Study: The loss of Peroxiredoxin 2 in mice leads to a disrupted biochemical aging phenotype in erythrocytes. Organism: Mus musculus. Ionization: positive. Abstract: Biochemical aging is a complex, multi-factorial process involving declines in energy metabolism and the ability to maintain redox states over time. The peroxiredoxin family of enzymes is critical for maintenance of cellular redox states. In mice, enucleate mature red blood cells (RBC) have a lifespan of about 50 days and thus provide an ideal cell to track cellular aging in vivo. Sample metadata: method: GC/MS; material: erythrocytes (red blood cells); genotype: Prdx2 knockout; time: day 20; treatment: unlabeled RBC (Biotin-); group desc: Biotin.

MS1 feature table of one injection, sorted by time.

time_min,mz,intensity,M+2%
10.69,77.2,7.1e4,-
10.69,206.5,9.3e4,-
10.69,148.0,8.3e4,-
10.69,117.1,6.3e4,-
10.70,208.1,1.5e5,-
10.70,76.9,7.8e4,-
10.70,96.1,7.4e4,-
10.71,193.1,7.1e4,-
10.73,254.3,7.8e4,-
10.73,153.8,2.7e5,-
10.74,199.4,7.1e4,-
10.74,202.2,1.6e5,-
10.74,85.3,1.3e5,-
10.74,55.2,1.3e5,-
10.74,71.0,1.2e5,-
10.74,83.1,1.1e5,-
10.74,329.2,1.1e5,-
10.74,171.1,1.0e5,-
10.74,116.1,9.8e4,-
10.74,160.1,9.8e4,-
10.74,69.1,8.7e4,-
10.74,144.4,7.1e4,-
10.74,390.9,6.6e4,-
10.74,204.1,6.5e4,-
10.74,97.2,6.3e4,-
10.74,172.2,3.2e5,-
10.74,115.1,3.1e5,-
10.74,114.1,3.0e5,-
10.74,218.2,2.8e5,-
10.74,154.4,2.7e5,-
10.74,88.1,2.6e5,-
10.74,214.2,2.6e5,-
10.74,131.1,2.4e5,-
10.74,229.3,2.2e5,-
10.74,140.1,2.0e5,-
10.74,186.2,1.9e5,-
10.74,133.1,1.9e5,14
10.74,132.1,1.7e5,-
10.74,126.1,1.5e5,-
10.74,112.1,1.5e5,-
10.74,201.2,1.5e5,-
10.74,117.1,1.5e5,-
10.74,142.2,1.4e5,-
10.74,84.2,1.3e5,-
10.74,215.3,1.3e5,-
10.74,219.2,1.3e5,-
10.74,191.2,1.2e5,-
10.74,217.2,1.2e5,-
10.74,77.0,1.1e5,-
10.74,70.1,1.1e5,-
10.74,315.5,1.0e5,-
10.74,216.2,1.0e5,-
10.74,314.6,1.0e5,-
10.74,67.0,1.0e5,-
10.74,170.2,9.4e4,-
10.74,87.2,9.4e4,-
10.74,57.1,9.0e4,-
10.74,213.4,9.0e4,-
10.74,101.6,8.9e4,-
10.74,99.1,8.7e4,-
10.74,56.2,8.7e4,-
10.74,103.0,8.4e4,-
10.74,82.1,8.4e4,-
10.74,168.4,8.0e4,-
10.74,226.9,7.3e4,-
10.74,58.2,7.0e4,-
10.74,153.2,7.0e4,-
10.74,299.1,6.7e4,-
10.74,95.1,6.5e4,-
10.75,146.2,2.7e5,-
10.75,151.1,1.5e5,-
10.75,60.1,8.7e4,-
10.75,205.2,7.2e4,-
10.75,141.4,6.3e4,-
10.78,341.0,6.6e4,-
10.79,281.1,9.5e4,-
10.79,221.2,7.0e4,-
10.80,55.2,9.4e4,-
10.80,133.1,9.2e4,-
10.80,117.1,8.7e4,-
10.80,129.2,6.6e4,-
10.80,282.3,6.6e4,-
10.84,218.2,2.0e5,-
10.88,149.2,7.6e4,-
10.88,96.2,7.4e4,-
10.88,206.3,8.7e4,-
10.89,133.1,8.2e4,-
10.89,148.1,7.5e4,-
10.89,65.9,6.5e4,-
10.90,206.8,2.3e5,-
10.91,72.4,7.2e4,-
10.91,146.1,6.5e4,-
10.91,209.1,1.0e5,-
10.91,86.1,7.1e4,-
10.92,205.4,6.9e4,-
10.97,149.1,1.7e5,-
10.97,193.2,6.3e4,-
10.99,72.7,1.3e5,-
11.00,204.2,7.3e4,-
11.02,74.2,6.9e4,-
11.03,206.3,7.3e4,-
11.04,209.0,1.1e5,-
11.05,86.2,1.2e5,-
11.08,146.4,7.8e4,-
11.09,72.3,8.4e4,-
11.10,96.2,1.1e5,-
11.10,221.1,6.3e4,-
11.11,135.1,8.6e4,-
11.11,166.3,8.0e4,-
11.11,205.3,7.0e4,-
11.12,146.7,1.1e5,-
11.13,217.2,9.4e4,-
11.13,209.1,9.6e4,-
11.14,74.1,7.2e4,-
11.17,191.1,8.5e4,-
11.19,206.5,1.3e5,-
11.19,86.2,6.9e4,-
11.20,208.3,1.0e5,-
11.22,72.7,1.9e5,-
11.23,149.0,6.5e4,-
11.23,72.0,7.0e4,-
11.23,96.1,6.2e4,-
11.25,281.2,1.4e5,-
11.28,133.3,8.0e4,-
11.28,96.1,7.8e4,-
11.29,75.3,1.2e5,-
11.30,209.1,7.9e4,-
11.30,133.1,8.2e4,-
11.32,86.2,1.5e5,-
11.32,206.5,1.0e5,-
11.36,86.1,1.0e5,-
11.36,201.3,7.0e4,-
11.36,69.1,2.6e5,-
11.36,131.3,2.5e5,-
11.36,71.2,1.3e5,-
11.36,128.3,1.2e5,-
11.36,269.2,1.2e5,-
11.36,185.2,1.1e5,-
11.36,311.9,9.3e4,-
11.36,144.2,9.2e4,-
11.36,97.3,8.8e4,-
11.36,82.8,7.7e4,-
11.36,159.3,7.5e4,-
11.37,57.1,2.4e5,-
11.37,72.3,2.1e5,-
11.37,133.1,1.9e5,-
11.37,130.0,1.7e5,-
11.37,115.3,1.6e5,-
11.37,56.1,1.5e5,-
11.37,299.2,1.1e5,-
11.37,54.2,8.6e4,-
11.37,96.0,8.5e4,-
11.37,95.1,8.4e4,-
11.37,67.0,8.4e4,-
11.37,127.3,7.8e4,-
11.37,312.5,7.4e4,-
11.37,61.1,6.9e4,-
11.37,98.2,6.8e4,-
11.37,83.5,6.4e4,-
11.37,72.0,9.9e4,-
11.37,143.2,7.4e4,-
11.40,146.6,9.1e4,-
11.41,148.2,8.1e4,-
11.42,72.6,1.8e5,-
11.45,191.0,1.3e5,-
11.47,221.2,8.9e4,-
11.52,299.1,8.5e4,-
11.52,72.6,1.8e5,-
11.53,93.0,6.9e4,-
11.55,265.2,2.0e5,-
11.55,221.2,1.4e5,19
11.55,291.1,1.4e5,-
11.55,146.3,1.1e5,-
11.55,72.2,1.0e5,-
11.55,206.1,9.2e4,-
11.55,133.3,9.1e4,-
11.55,215.8,7.7e4,-
11.55,319.2,2.2e5,-
11.55,320.2,1.5e5,-
11.55,190.0,1.2e5,-
11.55,103.0,1.1e5,-
11.55,129.3,1.1e5,-
11.55,205.2,9.7e4,-
11.55,131.1,8.0e4,-
11.55,55.1,7.6e4,-
11.55,215.0,6.4e4,-
11.55,432.4,6.3e4,-
11.55,132.9,1.1e5,-
11.57,206.7,1.6e5,-
11.57,75.4,1.0e5,-
11.62,206.1,8.7e4,-
11.62,272.2,8.3e4,-
11.62,106.0,8.1e4,-
11.62,105.1,2.9e5,-
11.62,104.1,2.8e5,-
11.62,65.1,1.5e5,-
11.62,117.1,1.4e5,-
11.62,119.1,1.3e5,-
11.62,134.2,1.3e5,-
11.62,67.0,1.2e5,-
11.62,103.1,9.4e4,-
11.62,89.5,8.6e4,-
11.62,118.2,7.8e4,-
11.62,89.0,7.3e4,-
11.62,83.2,6.4e4,-
11.63,71.1,3.0e5,-
11.63,55.2,2.7e5,-
11.63,69.2,1.7e5,-
11.63,78.1,1.5e5,-
11.63,77.1,1.3e5,-
11.63,132.4,1.2e5,-
11.63,56.2,1.1e5,-
11.63,74.1,1.1e5,-
11.63,85.1,1.1e5,-
11.63,96.1,8.3e4,-
11.63,79.1,7.1e4,-
11.63,70.1,7.0e4,-
11.63,66.2,6.7e4,-
11.63,83.0,8.2e4,-
11.63,68.7,6.7e4,-
11.64,206.6,1.4e5,-
11.64,191.2,8.7e4,-
11.67,74.5,1.3e5,-
11.69,72.2,8.6e4,-
11.69,146.0,6.3e4,-
11.70,281.0,1.1e5,-
11.71,146.8,1.3e5,-
11.72,209.1,9.1e4,-
11.73,221.1,6.5e4,-
11.74,206.4,9.4e4,-
11.74,281.4,6.4e4,-
11.75,72.6,1.1e5,-
11.75,193.1,6.6e4,-
11.75,283.2,6.5e4,-
11.76,300.1,6.3e4,-
11.77,209.1,9.7e4,-
11.78,299.5,1.2e5,23
11.78,148.1,8.2e4,-
11.79,93.0,6.5e4,-
11.81,206.6,1.4e5,-
11.82,206.1,8.5e4,-
11.83,327.4,8.8e4,-
11.83,72.5,1.6e5,-
11.84,86.3,9.7e4,-
11.84,209.2,6.3e4,-
11.84,55.1,6.3e4,-
11.87,298.4,7.5e4,-
11.88,299.1,1.6e5,-
11.90,93.0,6.8e4,-
11.91,146.1,7.2e4,-
11.93,314.6,1.8e5,-
11.93,269.1,8.2e4,-
11.93,610.7,6.6e4,-
11.93,387.3,3.2e5,21
11.93,298.0,2.7e5,-
11.93,315.2,2.2e5,-
11.93,72.2,1.8e5,-
11.93,369.2,1.8e5,-
11.93,77.1,1.6e5,-
11.93,253.1,1.4e5,-
11.93,225.2,1.0e5,-
11.93,131.1,1.0e5,-
11.93,133.2,1.0e5,-
11.93,193.1,9.8e4,-
11.93,206.2,9.6e4,-
11.93,210.3,8.9e4,-
11.93,341.0,8.7e4,-
11.93,55.2,8.7e4,-
11.93,216.8,7.5e4,-
11.93,221.3,6.3e4,-
11.94,132.9,2.4e5,-
11.94,227.2,2.0e5,-
11.94,314.1,1.2e5,-
11.94,190.7,9.8e4,-
11.94,148.1,9.0e4,-
11.94,242.9,6.8e4,-
11.94,283.2,6.4e4,-
11.95,96.1,6.5e4,-
11.96,56.1,9.7e4,-
11.97,191.1,8.0e4,-
11.98,149.1,8.2e4,-
11.99,146.6,6.4e4,-
12.00,55.2,6.5e4,-
12.02,342.3,1.3e5,-
12.02,217.2,1.3e5,-
12.02,133.0,1.1e5,-
12.02,205.3,6.5e4,-
12.02,299.2,2.7e5,-
12.02,227.3,2.3e5,-
12.02,191.2,1.5e5,-
12.02,300.2,1.4e5,-
12.02,343.2,1.1e5,23
12.02,131.1,1.0e5,-
12.02,226.9,9.6e4,-
12.02,255.1,8.7e4,-
12.02,204.1,8.5e4,-
12.02,242.3,7.6e4,-
12.02,301.2,6.4e4,-
12.02,211.1,2.4e5,12
12.02,342.1,1.1e5,-
12.02,315.1,8.5e4,-
12.02,243.1,7.8e4,-
12.02,210.1,6.5e4,-
12.03,149.2,8.9e4,-
12.03,208.1,1.5e5,-
12.04,190.8,6.6e4,-
12.04,76.9,9.2e4,-
12.04,79.2,1.2e5,-
12.04,337.4,8.5e4,-
12.04,135.3,6.6e4,-
12.05,93.1,1.2e5,-
12.05,54.1,9.6e4,-
12.05,82.2,7.7e4,-
12.05,128.4,7.3e4,-
12.05,280.8,6.8e4,-
12.05,80.2,8.3e4,-
12.06,72.0,1.1e5,-
12.06,202.2,6.7e4,-
12.07,339.4,2.8e5,19
12.07,96.2,1.7e5,-
12.07,81.1,1.6e5,-
12.07,74.1,1.6e5,-
12.07,109.0,1.2e5,-
12.07,264.3,1.0e5,-
12.07,84.2,9.9e4,-
12.07,57.1,9.6e4,-
12.07,131.1,9.2e4,-
12.07,146.2,8.4e4,-
12.07,180.2,7.9e4,-
12.07,123.3,7.9e4,-
12.07,199.2,7.7e4,-
12.07,70.0,7.6e4,-
12.07,115.6,7.1e4,-
12.07,143.1,6.3e4,-
12.07,53.1,6.2e4,-
12.07,67.0,3.0e5,-
12.07,145.1,2.5e5,-
12.07,69.1,2.2e5,-
12.07,83.2,1.8e5,-
12.07,116.3,1.8e5,-
12.07,97.1,1.3e5,-
12.07,95.1,1.3e5,-
12.07,54.1,1.2e5,-
12.07,68.1,1.2e5,-
12.07,132.1,1.1e5,-
12.07,56.1,1.1e5,-
12.07,130.1,1.1e5,-
12.07,191.2,1.1e5,-
12.07,98.1,8.7e4,-
12.07,110.0,6.8e4,-
12.07,137.1,6.7e4,-
12.07,61.1,6.5e4,-
12.07,185.3,6.4e4,-
12.07,211.2,8.5e4,-
12.07,217.2,7.1e4,-
12.07,133.3,6.6e4,-
12.09,146.8,1.6e5,-
12.09,281.2,1.1e5,-
12.11,148.1,1.0e5,-
12.12,209.1,1.0e5,-
12.15,206.6,2.0e5,-
12.15,93.1,7.9e4,-
12.16,116.3,2.4e5,-
12.16,57.2,1.9e5,-
12.16,133.2,1.8e5,-
12.16,71.2,1.1e5,-
12.16,115.6,8.9e4,-
12.16,206.1,8.4e4,-
12.16,297.4,8.3e4,-
12.16,339.3,7.7e4,-
12.16,143.2,7.5e4,-
12.16,85.2,6.3e4,-
12.16,340.8,2.5e5,-
12.16,69.1,2.2e5,-
12.16,56.1,8.0e4,-
12.16,327.1,8.0e4,23
12.16,201.2,7.0e4,-
12.16,185.2,6.6e4,-
12.16,95.2,6.4e4,-
12.16,67.2,6.2e4,-
12.17,299.1,1.2e5,-
12.18,281.2,1.2e5,-
12.18,282.1,7.7e4,-
12.19,191.1,1.1e5,-
12.19,217.2,7.2e4,-
12.20,156.2,2.1e5,-
12.20,174.2,1.6e5,-
12.20,172.1,1.4e5,-
12.20,100.0,8.8e4,-
12.20,141.9,7.9e4,-
12.20,149.2,7.6e4,-
12.20,173.8,2.3e5,-
12.20,160.2,2.3e5,-
12.20,146.4,1.3e5,-
12.20,86.1,1.0e5,-
12.20,157.2,8.5e4,-
12.20,74.1,7.9e4,-
12.20,143.2,7.4e4,-
12.20,115.2,7.0e4,-
12.20,154.3,6.4e4,-
